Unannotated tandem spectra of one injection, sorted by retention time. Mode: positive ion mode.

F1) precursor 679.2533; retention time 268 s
mass  int
366.1384  22
365.1363  100
338.1086  10
337.1047  42

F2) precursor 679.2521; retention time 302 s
mass  int
366.1368  19
365.1364  100
338.1080  8
337.1035  54

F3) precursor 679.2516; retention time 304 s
mass  int
367.1380  4
366.1405  25
365.1356  100
338.1054  11
337.1046  51

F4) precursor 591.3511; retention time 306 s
mass  int
279.1953  22
278.1908  100
233.1322  13

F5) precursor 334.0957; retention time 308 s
mass  int
215.0237  10
197.0144  6
178.9987  5
150.0632  12
149.0593  100
106.0362  5
105.0338  32

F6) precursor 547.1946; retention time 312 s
mass  int
338.1073  23
337.1051  100
233.0764  19

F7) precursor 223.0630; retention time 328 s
mass  int
215.0227  35
211.0094  19
209.0119  100
207.0307  64
197.0123  37
190.9991  21

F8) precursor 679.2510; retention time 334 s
mass  int
366.1397  22
365.1362  100
338.1103  9
337.1032  50

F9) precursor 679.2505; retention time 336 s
mass  int
366.1405  27
365.1373  100
338.1091  13
337.1056  45

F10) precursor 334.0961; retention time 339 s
mass  int
215.0209  7
197.0153  7
150.0615  10
149.0592  100
105.0336  27

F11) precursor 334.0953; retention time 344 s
mass  int
215.0221  6
197.0122  5
179.0007  4
150.0631  9
149.0597  100
105.0344  27

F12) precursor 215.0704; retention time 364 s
mass  int
213.1107  11
212.1066  92
196.1103  7
185.1149  16
184.1122  100
156.0808  6
121.0175  7
103.0080  9
56.9683  4

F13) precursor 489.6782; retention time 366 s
mass  int
489.6787  9
388.1067  7
343.1204  12
342.1175  100
334.1024  6
333.1131  40
329.1043  5
328.1018  50
319.0974  15
316.0853  5
314.0861  24
305.0817  6
269.0994  5
268.0966  28

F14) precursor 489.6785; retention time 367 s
mass  int
489.6782  7
378.0858  6
343.1198  11
342.1173  100
335.1005  6
334.0962  16
333.1131  36
329.1070  7
328.1019  61
319.0951  12
316.0865  16
314.0867  34
269.1029  6
268.0963  39

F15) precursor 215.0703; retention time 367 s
mass  int
212.1099  100
190.0877  16
188.1045  17
184.1101  79
162.0932  23
105.0334  26
56.9675  18

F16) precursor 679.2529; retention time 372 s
mass  int
366.1408  22
365.1372  100
338.1094  11
337.1039  44
336.1216  12

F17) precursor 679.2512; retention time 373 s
mass  int
366.1406  22
365.1363  100
338.1074  10
337.1044  49
336.1198  7

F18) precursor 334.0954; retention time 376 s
mass  int
215.0242  6
197.0117  11
179.0027  6
150.0621  13
149.0599  100
105.0337  31

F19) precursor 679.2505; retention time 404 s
mass  int
366.1384  25
365.1362  100
338.1084  13
337.1053  60

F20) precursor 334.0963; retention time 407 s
mass  int
215.0212  11
197.0109  8
179.0023  6
150.0639  11
149.0596  100
105.0344  21

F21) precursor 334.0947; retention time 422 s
mass  int
215.0245  10
197.0144  7
178.9991  7
160.9915  5
150.0642  11
149.0596  100
106.0381  4
105.0335  32

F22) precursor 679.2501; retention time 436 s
mass  int
366.1386  25
365.1364  100
338.1086  11
337.1026  55

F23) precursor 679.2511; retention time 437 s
mass  int
367.1449  5
366.1384  23
365.1366  100
338.1075  11
337.1056  54

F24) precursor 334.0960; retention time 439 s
mass  int
215.0218  5
150.0623  10
149.0600  100
105.0342  26

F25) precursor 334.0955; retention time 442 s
mass  int
215.0245  4
150.0613  6
149.0594  100
105.0346  23

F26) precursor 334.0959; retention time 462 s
mass  int
215.0205  8
179.0009  4
150.0639  16
149.0601  100
105.0343  26

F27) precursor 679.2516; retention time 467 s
mass  int
366.1373  20
365.1360  100
338.1075  9
337.1044  53

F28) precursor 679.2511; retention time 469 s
mass  int
366.1400  13
365.1359  100
338.1078  10
337.1046  47

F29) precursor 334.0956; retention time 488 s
mass  int
197.0121  7
150.0638  9
149.0596  100
106.0377  6
105.0338  25

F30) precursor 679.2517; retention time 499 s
mass  int
367.1430  4
366.1401  21
365.1366  100
338.1092  12
337.1046  49

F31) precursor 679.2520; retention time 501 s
mass  int
366.1413  23
365.1368  100
338.1076  13
337.1049  51

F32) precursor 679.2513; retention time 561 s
mass  int
366.1405  24
365.1363  100
338.1067  9
337.1046  55

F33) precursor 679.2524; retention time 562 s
mass  int
366.1383  21
365.1365  100
338.1087  9
337.1049  48

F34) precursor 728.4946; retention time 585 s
mass  int
728.4998  50
414.2697  4
413.2608  8
365.1452  4
338.1107  17
338.0807  4
337.1051  100

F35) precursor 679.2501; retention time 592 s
mass  int
366.1389  22
365.1360  100
338.1046  11
337.1049  50

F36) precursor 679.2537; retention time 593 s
mass  int
366.1401  21
365.1363  100
338.1087  8
337.1038  41

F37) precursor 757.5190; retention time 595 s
mass  int
757.5173  100
338.1074  4
337.1010  8
184.0732  26

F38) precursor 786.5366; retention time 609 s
mass  int
786.5383  100
605.5535  7
563.3706  5
365.1337  8
337.1068  18
184.0726  77
157.1040  6

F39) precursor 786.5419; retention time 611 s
mass  int
786.5338  59
605.5507  8
366.1412  4
365.1361  13
337.1055  24
184.0724  100

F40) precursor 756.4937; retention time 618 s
mass  int
756.4915  100
734.4891  5
733.4977  7
445.2277  6
365.1377  7
338.1097  9
337.1057  22
200.1204  6
184.0758  13

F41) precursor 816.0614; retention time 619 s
mass  int
816.0591  100
365.1417  5
339.1108  4
338.1096  21
337.1052  94
184.0722  20

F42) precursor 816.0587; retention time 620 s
mass  int
816.0606  100
814.5484  15
389.2521  3
366.1449  3
365.1311  5
338.1059  8
337.1031  36
273.1886  3
184.0730  10
117.0909  4

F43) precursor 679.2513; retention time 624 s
mass  int
366.1391  21
365.1365  100
338.1094  7
337.1041  48

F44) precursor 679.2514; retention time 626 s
mass  int
366.1396  24
365.1362  100
338.1076  11
337.1049  48

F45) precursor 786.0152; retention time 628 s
mass  int
786.0176  100
605.5484  7
338.1118  10
337.1042  21
184.0728  88

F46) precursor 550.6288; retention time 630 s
mass  int
550.6304  100
337.1052  8
298.3481  3

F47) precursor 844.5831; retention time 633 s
mass  int
844.5773  100
737.4968  3
621.4143  4
505.3330  3
447.2858  3
366.1508  3
365.1358  8
338.1136  10
337.1049  27
186.1235  4
117.0916  6

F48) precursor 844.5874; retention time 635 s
mass  int
844.5794  100
389.2505  4
366.1389  5
365.1388  8
338.1031  8
337.1039  30
137.1071  4

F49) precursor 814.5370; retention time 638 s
mass  int
814.5371  100
650.4174  4
475.2903  6
365.1396  8
337.1034  18
200.1225  5
184.0741  5

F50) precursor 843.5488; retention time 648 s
mass  int
843.5562  100
820.5502  4
765.4899  3
707.4561  3
649.4169  5
533.3290  6
365.1364  6
338.1082  9
337.1041  40

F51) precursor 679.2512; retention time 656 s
mass  int
366.1401  22
365.1359  100
338.1094  12
337.1045  49

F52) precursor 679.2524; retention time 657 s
mass  int
366.1401  24
365.1362  100
338.1079  11
337.1046  49

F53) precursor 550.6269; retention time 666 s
mass  int
550.6299  100
494.0061  5
337.1071  6

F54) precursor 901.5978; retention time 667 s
mass  int
901.5969  100
899.6208  7
899.1140  3
765.4998  3
707.4554  4
649.4089  4
592.3762  3
591.3661  4
533.3358  3
475.2902  4
365.1324  3
337.1044  10
206.1415  3
200.1223  5

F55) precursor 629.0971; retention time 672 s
mass  int
629.0925  100
621.4155  6
337.1034  14

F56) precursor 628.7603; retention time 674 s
mass  int
628.7583  100
621.4066  5
365.1362  5
337.1061  9

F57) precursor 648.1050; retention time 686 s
mass  int
648.1053  11
338.1085  15
337.1048  100

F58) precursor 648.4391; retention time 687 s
mass  int
648.4426  13
338.1078  14
337.1052  100

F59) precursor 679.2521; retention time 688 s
mass  int
366.1404  21
365.1364  100
338.1110  7
337.1058  46

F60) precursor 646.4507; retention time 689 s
mass  int
337.1046  100

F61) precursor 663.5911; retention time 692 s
mass  int
663.5909  100
409.2733  2
337.1086  6
265.2741  2
264.2677  7
250.2534  4
136.0608  6

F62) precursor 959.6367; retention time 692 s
mass  int
959.6380  100
338.0983  5
337.1025  9

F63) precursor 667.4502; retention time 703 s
mass  int
667.4496  100
665.8930  3
665.6008  17
664.5930  55
663.5923  12
651.7640  6
496.3335  4
467.3084  3
447.2917  4
409.7764  3
409.2736  3
394.2455  3
365.1394  6
337.1059  9

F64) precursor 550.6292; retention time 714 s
mass  int
550.6288  100
365.1329  3
337.0999  4

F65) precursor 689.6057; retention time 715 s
mass  int
689.6063  100
687.8012  10
687.4640  34
687.1305  56
686.7944  59
686.4512  90
686.1215  39
337.1072  8

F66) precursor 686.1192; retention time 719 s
mass  int
686.1179  100
679.4671  6
671.1219  6
670.7808  10
559.5165  7
467.3040  6
337.1066  6
309.2790  12
200.1213  6

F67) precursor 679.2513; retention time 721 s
mass  int
366.1399  21
365.1367  100
338.1091  11
337.1043  46

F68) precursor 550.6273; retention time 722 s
mass  int
550.6296  100
337.1024  10
298.3495  4

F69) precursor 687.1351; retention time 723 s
mass  int
687.1371  100
685.4365  15
409.7754  3
380.2487  4
337.1136  4
117.0923  3

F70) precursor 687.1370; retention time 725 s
mass  int
687.1364  100
685.4379  22
467.3083  5
337.0970  6
157.1019  4

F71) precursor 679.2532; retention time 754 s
mass  int
366.1395  22
365.1373  100
338.1097  10
337.1046  49

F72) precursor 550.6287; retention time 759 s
mass  int
550.6299  100
337.1075  4
90.9768  3

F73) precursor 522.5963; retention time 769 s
mass  int
522.5976  100
381.3278  5

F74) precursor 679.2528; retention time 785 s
mass  int
366.1398  20
365.1367  100
338.1071  9
337.1046  41

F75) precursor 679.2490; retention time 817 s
mass  int
366.1393  24
365.1361  100
338.1045  12
337.1036  52

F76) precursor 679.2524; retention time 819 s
mass  int
366.1406  19
365.1364  100
338.1069  9
337.1041  45

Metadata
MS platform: maXis
Preparation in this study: Ethanol extraction of fermented liquids; C18 reversed-phase UHPLC, Bruker maXis Impact, positive polarity LC-MS/MS.
Method: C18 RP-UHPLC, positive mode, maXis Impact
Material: standard mix
Extract: ethanol
Run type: standard
Dataset: GFOP - Food - Plate3 fermentedLQ
